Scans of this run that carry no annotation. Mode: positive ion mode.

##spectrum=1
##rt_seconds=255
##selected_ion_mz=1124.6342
idx	MZ	RA
1	1124.6342	100
2	926.4926	28
3	927.5024	26
4	827.4232	18
5	781.4421	16
6	583.3175	11
7	782.4642	11
8	828.4163	9
9	880.5273	9
10	344.1765	7
11	343.1841	7
12	1013.3542	6
13	752.4548	6
14	753.4875	6
15	455.2617	6
16	828.4929	6
17	1120.8219	6
18	766.3622	5
19	753.9342	5
20	396.1821	5
21	212.1389	5
22	757.7969	5
23	798.3536	5
24	635.3649	4
25	881.5458	4
26	1066.7640	4
27	373.1729	4
28	427.2785	4
//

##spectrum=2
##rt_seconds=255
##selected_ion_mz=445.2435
idx	MZ	RA
1	229.1509	100
2	136.0743	64
3	383.2240	37
4	235.1416	36
5	155.0803	34
6	399.1989	33
7	286.1726	30
8	217.1294	22
9	245.1323	16
10	263.1337	14
11	342.1798	9
12	323.1994	8
13	246.1327	8
14	384.2232	8
15	173.1293	8
16	400.2032	7
17	86.0991	6
18	385.2430	6
19	287.1764	6
20	252.1336	6
21	254.1484	6
22	243.0143	6
23	156.0784	5
24	147.0745	5
25	197.1137	5
26	236.1475	5
27	372.1768	5
28	129.0989	5
//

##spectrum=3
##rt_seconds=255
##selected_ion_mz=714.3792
idx	MZ	RA
1	647.3058	100
2	322.1423	62
3	199.1427	44
4	583.3207	40
5	175.1068	32
6	648.3051	22
7	171.1476	22
8	323.1434	19
9	584.3237	16
10	473.2043	15
11	342.1799	13
12	653.4031	11
13	304.1342	11
14	654.3993	10
15	421.2066	9
16	649.3185	9
17	528.7684	7
18	229.1536	7
19	205.0609	7
20	230.1096	7
21	247.1080	6
22	176.1117	6
23	422.2155	6
24	277.1599	6
25	296.1918	6
26	300.1811	6
27	276.1411	6
28	302.1674	5
//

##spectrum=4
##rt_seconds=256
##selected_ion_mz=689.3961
idx	MZ	RA
1	229.1529	100
2	689.3975	22
3	280.1628	21
4	393.2498	21
5	478.2665	19
6	421.2431	15
7	439.2508	14
8	326.1699	13
9	230.1556	13
10	308.1586	9
11	209.0916	8
12	496.2774	8
13	686.3948	6
14	227.1023	6
15	199.1083	5
16	394.2497	5
17	327.1728	4
18	422.2430	4
19	197.1265	4
20	86.0948	4
21	281.1653	3
22	530.3033	3
23	479.2657	3
24	376.2210	3
25	411.2573	3
26	687.4037	3
27	169.1333	3
28	440.2611	3
//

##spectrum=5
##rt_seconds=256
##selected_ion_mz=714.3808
idx	MZ	RA
1	647.3042	100
2	322.1415	78
3	583.3215	41
4	175.1057	39
5	648.3083	31
6	199.1418	29
7	653.3958	22
8	171.1474	15
9	473.2015	14
10	230.1127	14
11	455.2635	13
12	323.1433	12
13	649.3043	11
14	421.2096	11
15	714.3716	10
16	584.3232	10
17	205.0612	10
18	304.1283	10
19	342.1744	9
20	258.1428	8
21	530.2252	8
22	654.3965	7
23	229.1508	7
24	247.1157	7
25	557.2835	6
26	528.2704	6
27	615.8026	6
28	296.1957	5
//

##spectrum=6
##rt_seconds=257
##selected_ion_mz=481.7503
idx	MZ	RA
1	120.0793	100
2	227.1003	56
3	223.1053	49
4	326.1679	47
5	245.1261	29
6	217.1323	27
7	471.2253	15
8	199.1067	12
9	121.0806	11
10	171.1107	10
11	472.2242	9
12	298.1704	9
13	473.2340	8
14	143.1181	7
15	387.2376	6
16	415.2366	6
17	224.1077	6
18	246.1300	5
19	327.1705	5
20	229.1115	5
21	228.1029	5
22	445.2495	5
23	316.1658	5
24	443.2218	5
25	244.1246	4
26	374.1719	4
27	397.2102	4
28	268.1643	4
//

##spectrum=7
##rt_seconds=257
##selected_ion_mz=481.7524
idx	MZ	RA
1	120.0796	100
2	223.1065	55
3	227.1018	52
4	326.1711	32
5	245.1273	28
6	217.1323	20
7	471.2231	14
8	171.1115	12
9	199.1075	10
10	143.1163	9
11	298.1757	9
12	327.1721	9
13	268.1668	9
14	472.2302	8
15	121.0836	8
16	224.1107	7
17	425.2385	5
18	473.2395	5
19	443.2302	5
20	247.1438	4
21	219.1485	4
22	342.1797	4
23	228.1036	4
24	246.1299	4
25	387.2316	4
26	445.2401	4
27	397.2069	3
28	218.1380	3
//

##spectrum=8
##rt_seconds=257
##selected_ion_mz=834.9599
idx	MZ	RA
1	834.9626	100
2	421.1717	40
3	229.1544	39
4	292.1295	24
5	730.3777	16
6	422.1728	10
7	440.2538	8
8	787.4054	8
9	731.3831	7
10	230.1589	6
11	530.2930	6
12	686.4007	6
13	617.2925	5
14	625.3767	5
15	624.8752	4
16	293.1316	4
17	562.2133	4
18	689.4016	4
19	275.1045	4
20	687.4147	3
21	181.0958	3
22	355.1574	3
23	404.1413	3
24	473.2866	3
25	759.9015	3
26	531.3025	2
27	788.3947	2
28	732.3827	2
//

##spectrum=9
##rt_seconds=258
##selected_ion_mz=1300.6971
idx	MZ	RA
1	1300.7024	100
2	594.3228	40
3	838.4506	17
4	595.3296	12
5	596.3130	9
6	1294.5156	8
7	1071.5828	7
8	240.1759	7
9	1281.5435	6
10	1299.1316	6
11	215.1406	6
12	1177.7714	6
13	342.1807	5
14	496.1883	5
15	231.1055	5
16	1276.5143	5
17	1254.4377	5
18	1118.8849	5
19	877.9472	5
20	1005.4752	5
21	1072.6234	5
22	1179.6005	5
23	934.4091	4
//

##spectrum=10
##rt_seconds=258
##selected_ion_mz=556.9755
idx	MZ	RA
1	229.1536	100
2	292.1272	34
3	136.0749	29
4	421.1729	15
5	230.1589	13
6	169.1306	11
7	181.0968	9
8	422.1741	8
9	275.1016	6
10	258.1086	6
11	197.1283	6
12	293.1344	5
13	326.1730	5
14	518.2260	4
15	202.0860	4
16	241.0849	4
17	155.0819	4
18	327.1741	4
19	86.0922	4
20	182.1004	4
21	247.1008	3
22	170.1337	3
23	404.1454	3
24	376.2232	3
25	310.2080	3
26	173.1277	3
27	198.0890	3
28	127.0831	3
//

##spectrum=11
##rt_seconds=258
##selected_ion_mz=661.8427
idx	MZ	RA
1	230.1129	100
2	245.1128	66
3	300.1873	53
4	201.1248	50
5	173.1292	26
6	463.2541	24
7	301.1901	21
8	594.3292	21
9	231.1134	18
10	496.3100	15
11	485.2382	14
12	183.1494	12
13	337.2266	11
14	616.3184	10
15	235.1510	10
16	229.1502	10
17	136.0713	9
18	584.3302	9
19	213.0871	8
20	209.0877	8
21	255.1731	8
22	497.3040	7
23	610.3486	7
24	658.0674	7
25	212.1009	6
26	445.2700	6
27	593.3621	6
28	512.7527	6
//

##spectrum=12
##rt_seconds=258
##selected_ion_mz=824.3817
idx	MZ	RA
1	229.1527	100
2	440.2469	100
3	562.2130	94
4	491.1782	81
5	360.1898	59
6	563.2185	32
7	822.4335	30
8	300.1897	19
9	245.1268	15
10	473.1650	14
11	343.1928	13
12	441.2507	13
13	707.3763	13
14	755.3851	12
15	708.3810	12
16	463.2472	11
17	201.1201	11
18	376.1516	11
19	288.1217	11
20	244.1317	11
21	230.1541	11
22	361.1900	11
23	314.1475	10
24	492.2026	10
25	535.2139	10
26	647.2981	10
27	534.2221	9
28	544.2050	8
//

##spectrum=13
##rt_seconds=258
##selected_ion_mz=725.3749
idx	MZ	RA
1	245.1127	100
2	647.3130	24
3	583.3221	13
4	624.3691	13
5	229.1568	12
6	187.1054	12
7	175.1055	10
8	322.1458	10
9	648.3003	8
10	653.3998	8
11	626.3037	7
12	199.1485	6
13	296.1954	6
14	246.1084	6
15	183.1416	6
16	473.1973	6
17	584.3298	5
18	714.3953	5
19	421.2033	5
20	528.2632	5
21	242.1402	5
22	355.1599	5
23	444.1996	5
24	627.8159	5
25	641.8464	5
26	627.3406	5
27	607.3602	5
28	627.2898	5
//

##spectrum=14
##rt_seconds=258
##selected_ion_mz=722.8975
idx	MZ	RA
1	245.1104	100
2	231.1751	24
3	647.3196	21
4	199.1440	18
5	647.2938	15
6	649.3107	13
7	624.3720	13
8	229.1580	13
9	583.3170	13
10	230.1068	11
11	171.1456	11
12	648.3290	11
13	626.2967	10
14	322.1625	9
15	625.3778	9
16	175.1066	9
17	187.1052	9
18	226.1220	9
19	606.3382	8
20	322.1367	8
21	562.7838	8
22	212.1402	7
23	525.2927	7
24	606.8091	7
25	555.2828	7
26	224.0651	7
27	227.1003	7
28	130.1067	7
//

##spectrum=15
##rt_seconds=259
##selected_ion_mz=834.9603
idx	MZ	RA
1	834.9608	100
2	229.1547	31
3	421.1721	29
4	292.1290	16
5	730.3749	12
6	422.1751	6
7	624.8773	5
8	617.2947	5
9	625.3763	5
10	230.1589	4
11	136.0747	4
12	293.1346	4
13	731.3756	4
14	530.3021	4
15	689.4022	4
16	686.4099	3
17	440.2510	3
18	787.3963	3
19	689.8914	2
20	275.0997	2
21	491.1805	2
22	687.4084	2
23	562.2189	2
24	181.0967	2
25	640.3676	2
26	788.4089	2
27	618.3171	2
28	518.2249	1
//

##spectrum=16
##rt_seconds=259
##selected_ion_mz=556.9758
idx	MZ	RA
1	229.1534	100
2	292.1294	37
3	136.0751	30
4	421.1732	16
5	181.0961	16
6	230.1578	15
7	197.1255	10
8	275.1034	5
9	258.1076	5
10	410.2504	4
11	137.0784	4
12	326.1705	4
13	310.2134	4
14	293.1326	4
15	404.1413	4
16	170.1334	4
17	155.0793	3
18	276.1111	3
19	183.1462	3
20	199.1069	3
21	338.1312	3
22	518.2222	3
23	393.2665	3
24	439.2555	3
25	169.1350	3
26	394.1773	3
27	422.1731	3
28	523.2178	3
//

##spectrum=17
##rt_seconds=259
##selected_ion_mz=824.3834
idx	MZ	RA
1	244.1280	100
2	360.1907	93
3	440.2505	81
4	229.1535	75
5	491.1734	68
6	562.2067	66
7	245.1282	31
8	441.2530	30
9	563.2170	28
10	822.4456	27
11	230.1570	19
12	300.1892	17
13	361.1965	17
14	492.1832	15
15	212.1048	14
16	376.1491	13
17	473.1720	13
18	656.3123	12
19	523.2535	12
20	647.3129	11
21	463.2522	10
22	288.1178	10
23	275.1037	9
24	534.2170	9
25	261.1205	9
26	560.3068	9
27	464.2621	8
28	527.2510	8
//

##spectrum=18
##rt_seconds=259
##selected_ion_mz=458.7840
idx	MZ	RA
1	229.1546	100
2	365.1932	46
3	110.0703	19
4	347.1824	14
5	230.1536	12
6	366.1885	11
7	251.1495	10
8	392.2359	10
9	200.1373	8
10	183.1497	7
11	136.0763	6
12	223.1525	6
13	233.1350	5
14	330.1574	4
15	374.2163	4
16	320.1790	4
17	397.2516	4
18	225.0811	3
19	349.1743	3
20	235.1454	3
21	450.2726	3
22	301.1999	3
23	115.0855	3
24	444.2550	3
25	206.1319	3
26	252.1615	3
27	428.2040	3
28	182.0555	3
//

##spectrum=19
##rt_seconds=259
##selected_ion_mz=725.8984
idx	MZ	RA
1	245.1120	100
2	624.3669	12
3	583.3257	12
4	246.1167	10
5	584.3207	9
6	625.3830	8
7	199.1409	7
8	395.2701	7
9	525.2898	6
10	185.0906	5
11	86.0925	5
12	230.1640	5
13	607.3344	5
14	187.1431	5
15	604.4246	5
16	396.2664	5
17	171.1488	4
18	647.3201	4
19	373.1793	4
20	244.1238	4
21	653.4091	4
22	392.1844	4
23	616.8168	4
24	205.0583	4
25	230.1088	4
26	229.1534	3
27	606.3672	3
28	627.2909	3
//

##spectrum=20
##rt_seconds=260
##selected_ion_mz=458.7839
idx	MZ	RA
1	229.1532	100
2	365.1913	40
3	230.1539	14
4	110.0703	11
5	251.1483	10
6	223.1553	9
7	366.1943	7
8	374.2143	5
9	200.1380	5
10	347.1783	5
11	183.1461	5
12	138.0642	4
13	367.2030	4
14	348.1655	3
15	450.2819	3
16	279.1476	3
17	211.1468	3
18	364.2423	3
19	366.2366	2
20	432.2819	2
21	212.0962	2
22	392.2291	2
//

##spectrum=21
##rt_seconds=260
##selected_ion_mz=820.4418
idx	MZ	RA
1	244.1285	100
2	656.3276	14
3	245.1278	13
4	620.3487	10
5	360.1859	6
6	213.1596	6
7	657.3227	5
8	523.2527	5
9	357.2084	4
10	229.1519	4
11	621.3310	4
12	491.1791	4
13	562.2194	3
14	361.1921	3
15	376.2329	3
16	152.0552	3
17	463.2560	3
18	186.0693	3
19	440.2602	3
20	147.0742	2
21	556.2997	2
22	318.1859	2
23	388.7301	2
24	492.1811	2
25	246.1246	2
26	818.2669	2
27	229.0781	2
28	358.2129	2
//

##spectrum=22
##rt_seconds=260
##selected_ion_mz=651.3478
idx	MZ	RA
1	231.0942	100
2	230.1112	70
3	300.1875	37
4	201.1211	25
5	463.2575	12
6	595.3024	10
7	365.2167	10
8	229.1588	8
9	609.3284	8
10	232.0928	8
11	136.0686	7
12	337.2191	7
13	366.2155	6
14	155.0843	6
15	173.1291	5
16	245.1209	5
17	202.1233	5
18	244.1243	5
19	610.3512	5
20	405.2383	4
21	301.1887	4
22	233.1051	4
23	435.2579	4
24	436.2660	4
25	560.3256	4
26	171.1094	4
27	216.1425	4
28	543.2976	4
//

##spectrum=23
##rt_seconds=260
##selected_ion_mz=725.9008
idx	MZ	RA
1	245.1120	100
2	624.3619	44
3	229.1508	20
4	625.3719	16
5	246.1212	16
6	583.3298	13
7	525.3077	12
8	244.1243	11
9	175.1018	11
10	264.1441	9
11	279.1342	8
12	584.3275	8
13	409.1958	7
14	209.0939	7
15	356.1403	7
16	295.1386	6
17	230.1553	6
18	185.1650	6
19	254.1448	6
20	596.3722	6
21	355.2324	6
22	647.3113	6
23	231.1723	5
24	278.1359	5
25	607.3419	5
26	508.2741	5
27	455.2509	5
28	395.2664	5
//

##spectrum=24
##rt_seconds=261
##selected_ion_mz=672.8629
idx	MZ	RA
1	245.1089	100
2	397.2410	38
3	672.8531	17
4	246.1143	14
5	229.1483	14
6	496.3141	14
7	199.0978	11
8	583.3231	11
9	298.1781	9
10	392.1851	8
11	369.2540	7
12	227.1032	7
13	360.1998	7
14	244.1713	6
15	468.3113	6
16	186.1372	6
17	234.1047	6
18	263.1273	6
19	185.1602	6
20	212.1440	6
21	375.2186	5
22	395.2516	5
23	393.1884	5
24	379.2310	5
25	671.3208	5
26	363.1808	5
27	439.2393	5
28	132.1029	5
//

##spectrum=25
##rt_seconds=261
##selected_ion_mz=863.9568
idx	MZ	RA
1	244.1270	100
2	656.3207	14
3	245.1285	10
4	357.2128	7
5	707.3695	7
6	463.2559	7
7	300.1915	6
8	657.3315	5
9	708.3715	5
10	147.0751	3
11	464.2547	3
12	609.3351	2
13	863.9553	2
//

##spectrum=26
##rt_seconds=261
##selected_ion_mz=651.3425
idx	MZ	RA
1	231.0957	100
2	300.1894	21
3	230.1111	14
4	595.3094	13
5	201.1241	12
6	232.0992	10
7	365.2155	9
8	609.3398	8
9	301.1943	8
10	337.2213	7
11	173.1242	5
12	183.1446	5
13	463.2560	5
14	217.1263	5
15	244.1264	4
16	136.0728	4
17	245.1287	4
18	399.2077	4
19	565.3083	4
20	596.3078	4
21	263.1370	4
22	435.2699	3
23	239.1315	3
24	147.0770	3
25	366.2148	3
26	464.2516	3
27	610.3171	3
28	273.1495	2
//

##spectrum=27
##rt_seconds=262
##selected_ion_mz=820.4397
idx	MZ	RA
1	244.1269	100
2	245.1297	28
3	620.3437	12
4	656.3234	10
5	360.1929	7
6	229.1538	6
7	473.2713	6
8	657.3293	6
9	376.2198	5
10	357.2180	4
11	205.0697	4
12	161.0945	4
13	246.1225	4
14	186.0674	4
15	440.2545	4
16	147.0747	3
17	621.3468	3
18	264.1420	3
19	286.1416	3
20	701.3663	3
21	800.8831	3
22	201.0855	3
23	136.0718	3
24	408.1729	3
25	426.3159	3
26	204.0822	3
27	358.2078	3
28	759.4339	3
//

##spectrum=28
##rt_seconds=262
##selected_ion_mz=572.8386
idx	MZ	RA
1	229.1525	100
2	173.1295	17
3	201.1197	14
4	244.1349	14
5	230.1528	10
6	229.1156	9
7	259.1342	8
8	183.1488	8
9	197.1263	6
10	86.0966	5
11	252.1334	5
12	300.1210	5
13	495.2378	5
14	494.2312	5
15	413.2039	5
16	255.1700	5
17	180.0734	4
18	251.1533	4
19	227.1004	4
20	365.2210	4
21	412.9784	4
22	203.1360	4
23	439.3079	4
24	391.1635	4
25	367.1991	4
26	532.7704	4
27	564.6294	4
28	156.0764	3
//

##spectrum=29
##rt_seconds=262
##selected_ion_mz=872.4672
idx	MZ	RA
1	244.1273	100
2	245.1293	18
3	656.3295	12
4	463.2502	9
5	300.1891	8
6	863.9628	5
7	357.2139	5
8	708.3861	4
9	201.1194	4
10	707.3771	4
11	358.2128	4
12	464.2590	3
13	657.3176	3
14	255.1650	3
15	301.1925	3
16	229.1516	2
17	215.1390	2
//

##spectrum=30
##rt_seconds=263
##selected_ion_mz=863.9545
idx	MZ	RA
1	244.1263	100
2	656.3203	17
3	245.1297	12
4	463.2502	7
5	300.1885	6
6	707.3732	6
7	357.2126	6
8	657.3270	5
9	708.3776	3
10	863.9518	2
//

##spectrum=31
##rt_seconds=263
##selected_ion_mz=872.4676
idx	MZ	RA
1	244.1275	100
2	300.1951	15
3	463.2556	13
4	245.1292	12
5	656.3220	11
6	707.3735	10
7	147.0780	6
8	357.2067	6
9	657.3366	5
10	657.3142	5
11	201.1253	4
12	464.2500	4
13	708.3906	4
14	863.9347	3
15	861.4386	3
16	609.3467	3
17	658.3243	2
//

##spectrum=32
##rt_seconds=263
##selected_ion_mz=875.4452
idx	MZ	RA
1	244.1275	100
2	245.1307	12
3	656.3190	11
4	463.2541	8
5	300.1878	8
6	875.4479	7
7	357.2077	6
8	707.3790	6
9	201.1227	4
10	708.3799	4
11	864.4621	3
12	229.1528	3
13	227.1075	3
14	657.3337	3
15	246.1193	2
16	147.0759	2
//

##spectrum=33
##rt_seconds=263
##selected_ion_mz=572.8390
idx	MZ	RA
1	229.1523	100
2	244.1238	25
3	173.1266	14
4	300.1917	12
5	183.1477	11
6	230.1588	9
7	156.0998	8
8	282.1061	7
9	147.0744	7
10	201.1214	7
11	181.0971	6
12	435.2564	6
13	300.1039	5
14	463.2585	5
15	365.2103	5
16	227.0931	5
17	399.2054	4
18	263.1373	4
19	331.1766	4
20	193.1227	4
21	120.0755	4
22	506.2187	4
23	560.3022	4
24	565.3013	4
25	358.1583	4
26	272.1214	4
27	323.1470	4
28	227.1223	4
//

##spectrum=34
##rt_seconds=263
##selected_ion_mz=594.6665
idx	MZ	RA
1	229.1535	100
2	249.1559	23
3	344.1752	19
4	534.2552	18
5	343.1589	17
6	405.2124	17
7	277.1515	16
8	258.1075	16
9	169.1335	12
10	136.0748	10
11	230.1568	10
12	592.3265	9
13	230.1144	9
14	171.1091	8
15	197.1268	7
16	591.3207	6
17	137.0757	6
18	201.1221	6
19	295.1989	6
20	469.2564	6
21	342.1787	6
22	259.1078	6
23	326.1819	5
24	293.1316	5
25	101.0673	5
26	263.1395	5
27	428.2609	5
28	86.0958	4
//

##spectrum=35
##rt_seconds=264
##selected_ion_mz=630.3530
idx	MZ	RA
1	229.1530	100
2	187.1055	12
3	230.1573	11
4	215.1020	4
5	150.0587	3
6	231.1601	3
7	630.3546	2
8	183.1489	2
9	583.3214	2
10	475.2221	2
//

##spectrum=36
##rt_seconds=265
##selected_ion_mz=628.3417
idx	MZ	RA
1	229.1515	100
2	187.1053	11
3	230.1551	11
4	215.1004	8
5	150.0569	4
6	227.1037	4
7	475.2179	4
8	249.1193	3
9	326.1698	3
10	188.1060	3
11	571.2743	2
12	183.1437	2
13	199.1433	2
//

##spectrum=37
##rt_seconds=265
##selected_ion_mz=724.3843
idx	MZ	RA
1	279.1313	100
2	211.1421	53
3	392.1890	35
4	640.3662	33
5	183.1447	29
6	724.3832	21
7	231.1659	18
8	655.3431	18
9	229.1503	17
10	187.1072	15
11	539.2422	14
12	490.2952	14
13	226.1172	13
14	639.3485	12
15	185.1627	12
16	188.1089	11
17	342.0985	10
18	526.2819	10
19	638.8402	10
20	491.2639	9
21	295.1373	9
22	318.2001	9
23	598.3011	9
24	507.2714	9
25	233.1333	9
26	442.1906	9
27	383.2224	8
28	622.3431	8
//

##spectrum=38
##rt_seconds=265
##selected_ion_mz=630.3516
idx	MZ	RA
1	229.1529	100
2	230.1550	13
3	187.1058	12
4	215.1001	5
5	183.1474	2
//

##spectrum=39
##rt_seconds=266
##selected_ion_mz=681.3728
idx	MZ	RA
1	229.1536	100
2	230.1576	11
3	217.0811	11
4	316.1510	6
5	681.3700	5
6	187.1062	3
7	439.2882	3
8	189.0820	3
9	231.1569	3
10	607.3167	2
11	302.9419	2
//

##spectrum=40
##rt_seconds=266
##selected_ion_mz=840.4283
idx	MZ	RA
1	350.1491	100
2	513.2120	87
3	229.1519	68
4	514.2151	30
5	612.2817	30
6	584.2872	27
7	322.1505	23
8	235.1446	14
9	159.0917	11
10	351.1506	9
11	426.1976	8
12	328.2289	8
13	323.1619	8
14	339.2050	8
15	263.1401	7
16	187.1032	6
17	613.2971	6
18	468.1855	6
19	491.2886	6
20	208.1141	6
21	305.1520	6
22	283.1372	5
23	567.2421	5
24	586.2936	5
25	244.0889	5
26	131.0651	5
27	136.0713	4
28	145.0780	4
//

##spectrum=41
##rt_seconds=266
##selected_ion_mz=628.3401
idx	MZ	RA
1	229.1529	100
2	230.1556	11
3	187.1068	11
4	215.1024	6
//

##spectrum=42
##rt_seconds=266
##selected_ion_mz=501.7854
idx	MZ	RA
1	229.1540	100
2	185.1632	74
3	383.2296	38
4	136.0749	25
5	213.1572	25
6	286.1750	25
7	245.1274	21
8	230.1548	16
9	399.2053	14
10	400.2052	12
11	186.1686	11
12	261.1219	11
13	155.0829	10
14	384.2340	9
15	408.1933	8
16	217.1311	8
17	337.2207	7
18	367.2253	7
19	183.1539	6
20	120.0800	6
21	263.1354	6
22	246.1321	6
23	365.2085	6
24	473.2859	5
25	187.1675	5
26	388.1847	5
27	496.2534	4
28	385.2305	4
//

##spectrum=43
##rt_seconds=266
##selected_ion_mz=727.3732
idx	MZ	RA
1	279.1308	100
2	539.2515	21
3	229.1515	15
4	280.1341	13
5	298.2155	9
6	211.1425	9
7	652.3305	9
8	618.2925	9
9	245.1129	6
10	725.3914	6
11	365.1300	5
12	244.1255	5
13	299.2105	5
14	233.1295	4
15	442.1859	4
16	657.3886	4
17	727.3722	4
18	230.1213	4
19	217.1198	4
20	689.3530	4
21	195.1130	4
22	216.0557	4
23	261.1228	4
24	575.2866	4
25	231.1733	4
26	263.1425	4
27	531.7667	4
28	363.1934	4
//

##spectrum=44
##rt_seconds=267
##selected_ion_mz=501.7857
idx	MZ	RA
1	229.1540	100
2	185.1634	55
3	383.2274	52
4	213.1586	35
5	245.1272	26
6	399.2005	21
7	155.0810	19
8	286.1761	18
9	217.1314	18
10	136.0728	15
11	230.1569	14
12	127.0850	11
13	384.2295	11
14	261.1233	10
15	186.1674	9
16	376.2256	9
17	183.1451	8
18	240.1691	6
19	233.1261	5
20	408.1930	5
21	120.0798	5
22	380.1934	5
23	214.1658	5
24	218.1260	5
25	278.1589	4
26	400.2048	4
27	268.1650	4
28	388.1878	4
//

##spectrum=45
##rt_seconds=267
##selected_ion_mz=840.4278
idx	MZ	RA
1	350.1501	100
2	513.2122	74
3	229.1525	68
4	612.2838	49
5	322.1526	25
6	514.2159	21
7	328.2210	21
8	351.1555	17
9	584.3027	16
10	230.1590	14
11	613.2891	14
12	136.0709	12
13	263.1360	10
14	159.0923	9
15	567.2665	8
16	468.1849	7
17	840.4294	7
18	327.1429	7
19	426.2086	7
20	614.2854	6
21	398.2000	6
22	235.1430	6
23	360.1921	6
24	323.1601	6
25	585.2957	6
26	837.9184	6
27	473.2235	6
28	240.0840	5
//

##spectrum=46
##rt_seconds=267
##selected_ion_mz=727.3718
idx	MZ	RA
1	279.1331	100
2	233.1272	12
3	280.1344	12
4	183.1489	10
5	724.4088	9
6	724.8826	8
7	185.1591	7
8	539.2489	7
9	243.1781	7
10	212.1431	7
11	263.1337	7
12	337.1291	7
13	229.1569	7
14	358.1630	7
15	541.2505	7
16	120.0771	7
17	540.2486	6
18	199.1463	6
19	652.3381	6
20	261.1207	6
21	295.1406	6
22	126.0564	6
23	221.0710	6
24	425.2279	6
25	563.2993	5
26	615.2251	5
27	637.3174	5
28	427.1517	5
//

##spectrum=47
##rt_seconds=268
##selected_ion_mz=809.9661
idx	MZ	RA
1	360.1904	100
2	361.1921	24
3	263.1379	13
4	244.1238	8
5	229.1543	8
6	681.4269	6
7	225.1236	5
8	684.2955	5
9	167.0859	5
10	588.3129	5
11	279.1329	5
12	765.4293	5
13	342.2352	5
14	399.2576	5
15	794.8569	5
16	337.9961	5
17	459.2549	5
18	246.1015	4
19	362.1966	4
20	625.4040	4
21	148.0679	4
22	236.1646	4
23	460.2724	4
//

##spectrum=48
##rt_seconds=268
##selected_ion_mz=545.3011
idx	MZ	RA
1	229.1518	100
2	383.2253	83
3	201.1208	82
4	173.1260	58
5	300.1881	44
6	286.1728	29
7	155.0795	23
8	245.1258	21
9	399.2013	15
10	230.1546	13
11	202.1275	12
12	136.0736	11
13	235.1397	10
14	463.2567	9
15	120.0781	9
16	217.1329	9
17	301.1876	9
18	261.1195	9
19	174.1318	8
20	384.2218	8
21	530.2874	7
22	400.2051	6
23	408.1858	6
24	263.1419	6
25	337.2221	6
26	365.2162	5
27	246.1258	5
28	360.1891	5
//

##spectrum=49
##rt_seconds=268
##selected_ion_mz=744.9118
idx	MZ	RA
1	229.1528	100
2	437.2003	48
3	550.2828	23
4	230.1563	15
5	607.3024	11
6	409.2100	11
7	438.2047	11
8	338.1301	10
9	551.2798	8
10	169.1314	8
11	686.3996	7
12	742.4395	6
13	530.2964	4
14	310.2080	4
15	687.4114	3
16	711.3806	3
17	624.8688	3
18	744.9140	3
19	522.2940	3
20	439.2038	3
21	552.2860	3
22	523.2917	2
23	339.2490	2
24	608.3088	2
//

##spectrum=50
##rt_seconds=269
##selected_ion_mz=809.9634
idx	MZ	RA
1	360.1901	100
2	361.1898	13
3	459.2574	10
4	229.1516	9
5	263.1352	6
6	437.2196	4
7	550.2873	4
8	641.3651	3
9	159.1122	3
10	200.1344	3
11	393.2325	3
12	199.1405	3
13	228.1365	3
14	506.2097	3
15	102.0523	3
16	248.1232	3
17	266.1521	3
18	767.7548	3
19	641.8334	3
20	392.1823	2
21	809.9623	2
22	442.1998	2
//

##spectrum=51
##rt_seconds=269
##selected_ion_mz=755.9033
idx	MZ	RA
1	229.1523	100
2	437.2025	27
3	409.2004	18
4	755.9047	16
5	550.2858	15
6	169.1340	13
7	360.1900	12
8	230.1514	11
9	530.2966	9
10	686.4139	9
11	197.1244	7
12	338.1307	7
13	551.2755	6
14	616.8306	6
15	361.1938	5
16	214.0997	5
17	745.4081	5
18	204.1301	5
19	551.3129	5
20	329.1452	5
21	625.3603	5
22	607.2948	5
23	522.2894	5
24	217.1267	5
25	295.1385	5
26	326.2054	4
27	167.0533	4
28	627.3220	4
//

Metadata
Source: Mus musculus
Acquired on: maXis
Preparation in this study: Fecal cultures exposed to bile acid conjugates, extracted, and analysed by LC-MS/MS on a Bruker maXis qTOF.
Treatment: Tyr-conjugated bile acid
Method: LC-MS maXis
Dose: 50 uM
Material: fecal culture
Project: Fecul Cultures with Microbially Conjugated Bile Acids
Keywords: Bile acid
